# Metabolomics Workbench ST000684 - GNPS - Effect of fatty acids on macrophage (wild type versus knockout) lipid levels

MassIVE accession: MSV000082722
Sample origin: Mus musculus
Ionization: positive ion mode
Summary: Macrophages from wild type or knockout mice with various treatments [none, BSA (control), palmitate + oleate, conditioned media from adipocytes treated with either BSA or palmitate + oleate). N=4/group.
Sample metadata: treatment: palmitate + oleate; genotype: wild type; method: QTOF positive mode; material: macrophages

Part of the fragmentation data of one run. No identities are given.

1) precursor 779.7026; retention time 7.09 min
```text
    184.0734   20
    364.2608   8
    385.2751   9
    386.2771   24
    387.2816   27
    388.2851   13
    389.3058   64
    390.3064   100
    391.2805   32
    392.2953   6
    393.2964   14
    394.2986   12
    415.3208   15
    416.3239   23
    513.3210   6
    637.5582   6
    638.5591   65
    761.5682   9
```

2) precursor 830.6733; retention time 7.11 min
```text
    184.0733   14
    772.6229   100
    830.6749   39
```

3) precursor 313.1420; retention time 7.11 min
```text
    91.0558   66
    149.0244   100
    205.0852   29
    239.0739   5
    313.1448   36
```

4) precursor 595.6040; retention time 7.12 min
```text
    59.0636   58
    88.1126   78
    184.0675   23
    264.2631   52
    265.2732   9
    281.2502   6
    313.2738   27
    339.2964   12
    517.5273   13
    535.5297   38
    577.5078   9
    577.5480   98
    578.4901   14
    578.5181   8
    578.5444   100
```

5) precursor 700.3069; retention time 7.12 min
```text
    59.0659   13
    184.0757   16
    264.2712   31
    282.2773   11
    337.2797   52
    364.2526   37
    364.2710   14
    427.3528   18
    511.3984   12
    520.5109   69
    559.4922   11
    559.5132   16
    647.5931   21
    665.5234   24
    665.5580   35
    682.5306   34
    682.5695   100
    683.5956   14
```

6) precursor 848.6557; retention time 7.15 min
```text
    184.0736   16
    789.6218   9
    790.6222   70
    848.6567   100
```

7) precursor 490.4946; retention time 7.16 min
```text
    147.0783   3
    165.0888   10
    207.1007   34
    252.2681   82
    431.3869   6
    473.4021   80
    490.4993   100
```

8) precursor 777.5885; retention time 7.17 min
```text
    184.0735   6
    294.3149   3
    307.3008   4
    308.3065   4
    385.2750   85
    386.2791   100
    392.2935   53
    393.2974   43
    508.2863   4
    509.2885   7
    635.5429   4
    636.5445   48
    759.5561   8
```

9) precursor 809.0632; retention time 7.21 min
```text
    184.0744   23
    185.0774   4
    361.2744   4
    392.2969   5
    611.5350   5
    624.4995   6
    624.5242   3
    654.5543   5
    667.5451   4
    667.5768   24
    668.5706   100
    750.5717   7
    752.5477   7
    785.6641   4
    789.5941   5
    807.0052   5
```

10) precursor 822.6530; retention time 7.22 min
```text
    184.0733   13
    681.5831   12
    811.6737   1
    822.6527   100
```

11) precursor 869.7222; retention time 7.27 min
```text
    184.0731   16
    684.5997   5
    811.6701   100
    869.7119   21
```

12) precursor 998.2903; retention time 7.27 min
```text
    223.0655   1
    266.9991   2
    281.0538   4
    297.0778   1
    341.0190   5
    355.0716   13
    371.1008   14
    429.0923   13
    445.1217   9
    503.1073   4
    519.1362   2
    605.5344   1
    720.5481   1
    963.2130   1
    963.2547   6
    963.3160   1
    981.6600   1
    998.2838   100
```
